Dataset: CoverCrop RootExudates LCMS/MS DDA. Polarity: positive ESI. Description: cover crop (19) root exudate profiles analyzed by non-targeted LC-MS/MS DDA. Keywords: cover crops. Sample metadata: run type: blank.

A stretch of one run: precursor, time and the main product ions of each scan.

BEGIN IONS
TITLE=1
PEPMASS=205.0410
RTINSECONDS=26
130.051 100
56.054 21
102.056 17
131.056 14
73.036 10
100.037 5
123.024 5
85.043 5
111.046 5
73.017 5
83.047 5
72.050 5
132.059 4
85.083 4
114.054 4
132.085 4
72.070 4
73.032 3
END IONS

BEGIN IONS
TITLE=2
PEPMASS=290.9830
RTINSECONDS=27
201.019 100
155.013 52
143.014 29
173.028 25
98.087 24
157.026 24
126.979 18
172.984 18
173.018 16
128.994 16
99.090 13
188.013 13
141.000 10
169.988 10
202.128 10
113.978 9
172.993 9
131.961 9
END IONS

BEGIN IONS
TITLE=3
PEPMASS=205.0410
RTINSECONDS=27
130.049 100
102.057 37
130.056 27
72.045 14
73.030 10
114.052 5
124.038 4
131.062 4
80.056 4
145.085 3
142.050 3
56.048 3
100.034 3
72.040 3
131.046 3
135.077 3
56.054 3
69.044 3
END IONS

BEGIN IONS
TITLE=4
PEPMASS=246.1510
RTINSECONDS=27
118.086 100
129.104 12
119.086 5
137.070 4
143.011 4
112.104 4
131.959 4
112.978 3
113.981 3
217.089 3
186.057 3
151.060 3
155.011 3
112.096 2
126.982 2
127.076 2
84.059 2
112.964 2
END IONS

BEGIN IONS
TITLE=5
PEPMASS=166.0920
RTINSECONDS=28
121.065 100
103.054 89
91.054 72
77.039 67
93.070 37
121.090 11
104.059 7
122.069 6
120.082 5
122.097 5
92.057 4
78.043 3
94.073 2
102.049 2
END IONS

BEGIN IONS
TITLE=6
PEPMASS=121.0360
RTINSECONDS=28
77.039 100
106.065 67
79.055 52
107.073 41
91.055 17
103.055 10
81.071 5
78.042 4
92.053 3
65.039 3
102.048 3
94.066 3
94.042 2
END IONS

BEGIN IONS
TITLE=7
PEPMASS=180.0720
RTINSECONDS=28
135.105 100
120.082 27
134.097 25
165.079 14
121.089 14
122.097 9
136.108 9
162.092 8
164.071 8
END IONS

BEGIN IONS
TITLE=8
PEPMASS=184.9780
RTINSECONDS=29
97.028 100
141.018 30
71.016 14
153.087 11
125.075 9
142.019 8
128.054 6
98.029 6
139.070 6
69.031 6
143.074 5
70.066 5
109.044 5
108.087 5
98.041 4
168.103 4
112.042 4
125.120 4
END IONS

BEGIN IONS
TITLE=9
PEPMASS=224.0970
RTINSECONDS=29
160.112 100
145.088 50
188.107 30
162.092 20
146.099 8
180.107 7
134.097 7
161.117 6
91.055 5
122.098 5
144.081 5
134.102 4
121.092 4
144.087 4
162.130 3
146.090 3
93.070 3
120.082 3
END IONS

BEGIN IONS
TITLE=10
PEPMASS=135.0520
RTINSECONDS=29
77.041 100
105.034 79
91.054 47
121.090 34
119.039 28
120.079 18
78.043 15
106.062 11
107.043 10
103.054 10
80.063 9
78.037 8
92.058 8
92.022 8
118.069 8
79.054 8
91.062 7
108.079 6
END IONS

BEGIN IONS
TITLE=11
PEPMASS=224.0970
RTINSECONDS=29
160.113 100
145.090 61
188.108 28
162.090 12
162.129 11
146.097 10
161.115 7
121.094 6
164.108 4
206.117 4
158.098 4
161.127 4
162.100 3
134.098 3
180.103 3
135.102 3
189.110 3
159.105 2
END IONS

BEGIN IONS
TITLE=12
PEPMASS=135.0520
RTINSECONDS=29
105.034 100
77.037 63
121.089 38
77.044 34
91.054 28
78.045 23
106.063 19
119.049 17
103.053 16
105.044 16
80.049 15
106.072 15
79.054 14
117.055 13
80.060 13
107.066 13
118.059 12
107.072 12
END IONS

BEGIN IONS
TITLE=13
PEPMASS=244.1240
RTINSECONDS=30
97.029 100
144.067 57
96.045 42
115.038 24
127.041 22
83.086 20
226.146 19
115.044 12
162.077 11
126.056 11
84.046 10
112.112 9
69.034 8
85.032 7
142.128 6
120.059 6
116.069 5
98.059 4
END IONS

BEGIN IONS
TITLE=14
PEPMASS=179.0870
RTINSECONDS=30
106.066 100
134.060 37
135.105 15
134.097 7
121.089 6
107.070 5
120.082 4
146.094 4
79.054 4
122.096 3
135.064 3
77.039 2
162.130 2
162.094 2
END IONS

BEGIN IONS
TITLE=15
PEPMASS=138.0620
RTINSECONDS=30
94.066 100
95.074 49
108.081 27
123.070 16
110.097 14
91.055 13
96.082 10
77.038 8
80.052 8
109.088 8
78.037 7
81.060 7
77.044 7
67.056 6
93.073 6
123.063 5
120.081 5
93.059 4
END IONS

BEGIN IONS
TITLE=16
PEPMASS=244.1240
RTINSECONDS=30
97.030 100
96.045 76
144.066 71
226.145 33
127.041 30
115.039 29
162.077 22
83.086 21
85.029 14
126.056 10
120.057 10
84.044 9
112.113 9
145.049 8
55.053 7
116.078 7
69.039 7
69.032 7
END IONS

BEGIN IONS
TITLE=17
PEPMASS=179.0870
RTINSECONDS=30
106.066 100
134.061 39
135.104 19
134.099 10
146.096 6
120.081 6
162.127 6
121.089 6
79.053 4
135.063 4
77.041 4
122.098 3
120.087 3
107.068 3
147.108 2
END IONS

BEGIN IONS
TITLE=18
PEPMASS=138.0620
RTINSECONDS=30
94.066 100
95.074 39
108.081 24
77.040 16
80.051 15
93.070 12
96.081 11
91.054 10
122.060 9
109.086 7
77.035 7
92.050 7
110.101 7
82.065 6
81.055 5
67.053 5
105.060 4
123.066 4
END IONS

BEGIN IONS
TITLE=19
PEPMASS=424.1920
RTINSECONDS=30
244.155 100
406.208 48
262.165 12
226.145 8
245.159 5
407.203 5
407.220 5
245.171 4
144.068 4
END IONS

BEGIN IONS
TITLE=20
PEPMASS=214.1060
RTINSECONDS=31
132.068 100
114.060 87
114.053 69
83.087 61
85.030 48
72.042 33
98.096 28
72.048 26
85.025 24
110.105 18
74.062 17
105.068 15
112.039 14
73.047 13
183.032 12
196.129 12
84.091 11
140.046 11
END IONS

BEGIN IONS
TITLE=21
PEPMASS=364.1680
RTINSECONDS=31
214.146 100
346.184 12
196.135 10
232.154 8
215.145 7
346.203 5
196.146 5
132.063 4
232.166 3
112.113 3
347.188 3
167.042 3
113.125 2
115.035 2
70.069 2
END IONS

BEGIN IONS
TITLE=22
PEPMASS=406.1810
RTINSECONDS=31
244.154 100
226.146 20
388.192 13
245.168 10
112.117 9
178.129 9
178.119 8
245.154 8
228.159 7
162.073 6
100.110 6
215.038 6
162.081 6
208.133 5
149.064 4
389.192 4
144.065 4
370.195 4
END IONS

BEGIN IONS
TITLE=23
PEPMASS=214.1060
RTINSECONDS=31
114.056 100
132.064 76
72.045 59
85.033 37
85.025 34
83.086 26
170.100 26
72.051 24
170.055 19
79.047 17
128.017 15
81.074 15
132.072 15
160.110 14
70.065 14
169.072 12
171.107 12
168.107 11
END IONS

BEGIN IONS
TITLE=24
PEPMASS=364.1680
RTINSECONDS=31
214.146 100
196.135 23
346.186 11
215.154 11
132.065 9
114.060 8
232.154 8
134.106 6
215.143 6
347.189 4
154.967 3
179.133 3
110.979 2
115.043 2
END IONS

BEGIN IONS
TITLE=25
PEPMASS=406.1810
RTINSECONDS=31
244.156 100
388.198 56
244.147 40
215.039 28
112.124 18
245.160 14
226.147 14
214.030 12
97.031 11
198.052 10
127.042 10
112.115 10
103.045 8
245.148 8
112.106 7
178.128 7
102.065 7
370.197 7
END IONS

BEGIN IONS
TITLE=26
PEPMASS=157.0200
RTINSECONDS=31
111.044 100
109.031 13
83.015 10
83.054 6
112.049 5
93.037 4
57.029 3
82.066 3
127.075 3
92.062 2
END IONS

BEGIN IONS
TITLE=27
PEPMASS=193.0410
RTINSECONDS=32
148.113 100
122.103 28
121.096 25
111.046 20
135.047 20
111.977 14
135.056 13
71.017 11
134.056 11
120.086 11
106.062 10
135.118 9
136.115 9
178.111 9
99.016 7
104.044 7
106.069 6
147.094 6
END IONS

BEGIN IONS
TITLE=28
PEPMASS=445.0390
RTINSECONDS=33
252.999 100
253.010 45
346.109 11
351.012 11
150.964 11
112.974 11
255.990 8
341.955 7
127.038 7
292.954 7
401.092 7
254.012 6
324.908 6
212.931 6
128.069 5
147.996 5
427.068 5
233.901 5
END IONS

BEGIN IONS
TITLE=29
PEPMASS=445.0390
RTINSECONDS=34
252.999 100
253.010 46
427.077 15
347.081 14
367.892 13
350.991 13
427.042 13
246.993 12
340.806 10
351.998 10
253.091 10
400.050 8
122.071 8
242.872 8
254.007 8
215.055 7
408.966 7
109.027 7
END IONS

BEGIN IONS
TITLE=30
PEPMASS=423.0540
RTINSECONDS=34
231.019 100
244.158 81
406.207 20
244.145 11
329.027 9
213.006 9
262.164 8
115.008 5
138.058 5
110.974 4
100.116 4
135.013 4
162.083 3
316.036 3
278.998 3
187.026 3
198.043 3
226.985 3
END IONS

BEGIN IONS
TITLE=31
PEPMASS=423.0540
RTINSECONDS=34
244.156 100
231.019 79
406.206 38
213.009 32
187.026 20
154.976 18
262.161 16
348.045 15
406.222 11
226.147 10
110.975 8
127.040 8
252.969 7
347.055 6
90.984 6
132.072 5
133.019 5
141.019 5
END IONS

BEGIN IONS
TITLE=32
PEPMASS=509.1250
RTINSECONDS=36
213.047 100
275.955 85
308.810 65
304.959 30
212.990 28
317.008 28
474.200 27
214.141 26
441.793 26
232.159 24
305.961 24
335.872 24
389.907 23
END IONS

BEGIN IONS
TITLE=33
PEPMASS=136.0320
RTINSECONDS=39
119.037 100
121.089 18
122.100 11
92.023 9
92.028 6
120.046 5
118.984 4
67.034 4
94.039 3
109.074 3
62.983 3
107.068 3
53.936 2
65.010 2
120.086 2
120.023 2
END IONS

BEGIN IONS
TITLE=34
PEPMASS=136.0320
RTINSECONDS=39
119.036 100
121.089 17
92.024 14
121.096 12
109.051 7
120.087 6
92.067 5
82.032 5
79.046 4
55.938 4
79.057 4
94.066 4
94.040 3
106.064 3
91.056 3
120.041 3
120.080 3
END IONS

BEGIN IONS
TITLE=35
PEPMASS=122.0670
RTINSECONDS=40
106.066 100
79.055 54
120.083 33
65.040 28
108.080 22
95.063 17
104.065 15
107.056 14
107.077 13
94.061 12
78.036 11
53.040 10
67.059 10
77.035 9
80.048 9
107.070 9
END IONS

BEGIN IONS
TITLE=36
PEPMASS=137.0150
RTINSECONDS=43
119.034 100
110.039 72
119.043 29
110.033 23
55.933 17
67.026 11
122.093 10
68.058 9
82.053 8
120.026 7
120.046 7
77.042 6
79.051 6
95.073 6
79.038 6
92.039 6
55.938 5
81.032 5
END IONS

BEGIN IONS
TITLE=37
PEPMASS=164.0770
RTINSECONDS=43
107.050 100
149.083 63
148.076 50
77.040 32
91.056 24
132.088 18
107.057 14
121.067 13
118.064 12
149.100 12
120.060 11
148.087 9
120.082 8
130.066 8
121.085 8
134.056 7
146.063 7
108.084 7
END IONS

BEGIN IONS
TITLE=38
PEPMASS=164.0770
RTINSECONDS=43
107.048 100
149.083 73
107.058 28
148.076 28
120.060 21
147.109 15
91.050 13
123.043 11
92.055 11
150.090 11
91.058 10
146.071 10
146.095 10
117.051 9
121.063 8
116.050 8
103.058 8
118.922 8
END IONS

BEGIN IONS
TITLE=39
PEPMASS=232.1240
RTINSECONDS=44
214.146 100
132.066 43
114.055 29
215.151 20
85.031 19
72.043 14
83.088 11
96.052 7
114.066 6
81.070 6
72.085 6
215.138 5
72.050 5
84.964 5
115.034 3
196.132 3
53.040 3
142.127 3
END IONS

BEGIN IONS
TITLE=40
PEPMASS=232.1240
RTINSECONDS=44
214.143 100
114.057 49
214.152 43
132.065 35
85.031 20
114.051 19
72.043 17
215.151 12
132.075 10
83.085 8
163.014 7
115.039 7
81.069 5
113.026 5
85.026 5
83.092 4
86.069 4
74.023 4
END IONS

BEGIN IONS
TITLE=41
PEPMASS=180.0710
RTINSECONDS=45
165.079 100
164.071 60
146.061 12
146.072 10
118.070 7
166.088 5
134.103 4
121.085 3
135.105 3
134.093 3
148.072 3
146.101 3
135.097 3
END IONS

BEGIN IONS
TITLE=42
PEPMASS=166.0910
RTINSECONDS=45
84.959 100
91.053 41
93.069 33
84.967 32
120.085 27
77.038 26
121.063 25
125.060 18
121.088 17
147.060 17
121.076 15
103.056 14
166.088 14
103.050 12
148.066 11
107.026 7
122.093 7
148.077 7
END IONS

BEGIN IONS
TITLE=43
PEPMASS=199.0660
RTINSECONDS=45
139.074 100
139.082 22
97.050 11
153.099 11
155.028 10
91.055 9
113.971 9
178.023 9
143.014 8
140.963 7
111.972 7
117.936 6
113.030 6
140.895 6
120.008 5
108.074 5
94.996 5
108.081 5
END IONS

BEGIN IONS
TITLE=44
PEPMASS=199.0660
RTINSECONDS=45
139.072 100
139.081 45
155.035 17
130.060 13
115.003 11
115.111 10
140.984 10
140.971 10
127.076 9
67.020 8
111.964 8
116.930 7
123.092 7
128.954 6
91.059 6
140.960 6
141.034 6
72.935 5
END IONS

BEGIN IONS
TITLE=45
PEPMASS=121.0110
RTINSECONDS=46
77.040 100
93.046 83
79.057 36
106.068 27
107.079 24
78.044 24
94.046 21
91.062 18
103.052 18
93.058 17
93.039 17
106.074 17
91.058 16
107.070 16
66.032 16
104.047 13
104.052 12
95.021 10
END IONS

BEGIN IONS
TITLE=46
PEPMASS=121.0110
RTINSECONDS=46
93.048 100
77.039 52
79.055 42
93.041 22
107.070 20
107.076 16
78.042 13
106.063 12
77.046 10
103.060 7
66.033 7
103.051 7
107.084 6
94.050 6
65.038 6
92.058 6
91.056 5
51.024 4
END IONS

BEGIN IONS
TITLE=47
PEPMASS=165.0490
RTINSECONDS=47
146.061 100
118.070 86
146.067 77
121.066 64
91.055 62
103.055 62
77.037 50
121.088 46
123.047 29
121.100 28
106.065 24
93.075 23
118.061 20
147.058 16
77.045 16
104.060 15
119.073 15
117.064 14
END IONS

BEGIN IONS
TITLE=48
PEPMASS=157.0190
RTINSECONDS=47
111.045 100
111.051 28
109.030 22
72.987 9
71.013 6
109.039 6
112.047 4
83.053 4
88.984 3
83.011 3
81.070 3
85.028 3
53.004 2
72.936 2
83.048 2
84.080 2
97.031 2
139.040 2
END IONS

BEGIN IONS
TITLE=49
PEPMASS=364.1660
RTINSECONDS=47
214.145 100
232.158 16
346.180 16
215.162 10
128.963 9
132.069 8
138.987 8
144.958 5
203.005 5
186.114 5
85.026 5
189.051 5
219.003 4
245.987 4
115.954 4
143.951 4
207.065 4
97.047 4
END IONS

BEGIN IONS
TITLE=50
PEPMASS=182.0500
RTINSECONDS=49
91.054 100
97.970 41
136.076 27
95.048 25
100.937 25
77.034 14
108.039 14
56.946 13
92.065 13
119.048 12
97.975 11
100.931 11
90.042 8
77.048 7
118.069 7
124.893 7
92.060 7
101.042 7
END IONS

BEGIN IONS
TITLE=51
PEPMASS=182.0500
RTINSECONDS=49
91.054 100
91.061 62
119.054 49
136.074 28
97.974 28
123.043 27
100.936 22
97.968 22
95.055 20
107.053 18
119.046 17
95.049 17
56.947 16
56.942 13
65.035 12
92.058 11
120.051 11
103.054 8
END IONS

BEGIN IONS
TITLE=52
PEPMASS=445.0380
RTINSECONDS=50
252.999 100
253.011 17
254.010 10
350.998 9
337.988 8
255.053 8
341.885 7
312.103 6
305.094 6
110.054 6
115.087 6
436.206 6
336.322 5
356.084 5
114.986 5
166.120 5
173.150 5
215.077 5
END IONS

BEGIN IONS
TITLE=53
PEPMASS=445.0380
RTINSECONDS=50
253.002 100
351.000 15
152.057 13
122.076 10
176.947 9
314.109 9
218.110 9
370.026 8
308.098 7
289.025 7
181.002 5
400.809 5
153.057 5
246.991 5
254.175 5
158.000 4
165.062 4
195.003 4
END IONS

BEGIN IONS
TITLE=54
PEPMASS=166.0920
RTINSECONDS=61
103.056 100
91.055 91
121.065 90
77.039 70
84.961 54
93.069 50
104.059 12
120.078 8
122.067 7
92.059 7
102.050 6
149.048 5
78.051 4
95.030 4
106.066 4
122.100 4
94.080 4
68.053 3
END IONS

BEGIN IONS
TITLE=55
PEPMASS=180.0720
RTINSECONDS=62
135.104 100
135.110 51
165.082 38
121.095 28
134.096 25
153.078 21
135.056 20
136.105 15
135.072 14
121.087 12
103.060 12
107.075 11
146.100 9
162.082 9
147.095 9
119.021 8
93.056 8
120.087 8
END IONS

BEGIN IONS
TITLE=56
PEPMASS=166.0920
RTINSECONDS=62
103.055 100
121.065 77
91.055 59
77.039 57
93.073 34
91.060 19
84.963 15
84.958 15
93.068 13
120.083 8
104.063 8
78.043 6
121.086 6
108.087 6
122.068 6
104.057 4
106.067 3
122.077 3
END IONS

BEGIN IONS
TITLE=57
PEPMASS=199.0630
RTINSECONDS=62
153.088 100
111.071 15
111.064 12
96.081 6
122.948 4
86.034 3
154.090 3
91.051 3
110.055 3
116.979 2
185.054 2
END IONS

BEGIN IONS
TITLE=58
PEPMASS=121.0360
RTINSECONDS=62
77.039 100
103.053 18
91.057 13
91.051 12
103.061 10
94.044 8
102.043 5
78.040 4
79.051 3
107.074 3
106.068 2
78.047 2
65.037 2
END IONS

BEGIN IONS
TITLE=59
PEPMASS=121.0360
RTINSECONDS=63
77.039 100
91.055 26
77.044 17
103.053 14
91.062 9
94.046 7
79.054 6
107.076 5
103.061 5
102.047 5
94.039 4
92.049 4
51.023 4
106.068 3
65.043 2
92.058 2
66.046 2
END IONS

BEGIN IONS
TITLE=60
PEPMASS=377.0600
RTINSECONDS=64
279.091 100
85.034 18
279.106 17
201.049 16
174.000 15
87.061 8
148.009 8
207.095 8
217.028 8
189.049 7
250.933 6
130.051 6
154.964 6
184.921 6
213.004 6
216.113 6
100.114 6
144.990 6
END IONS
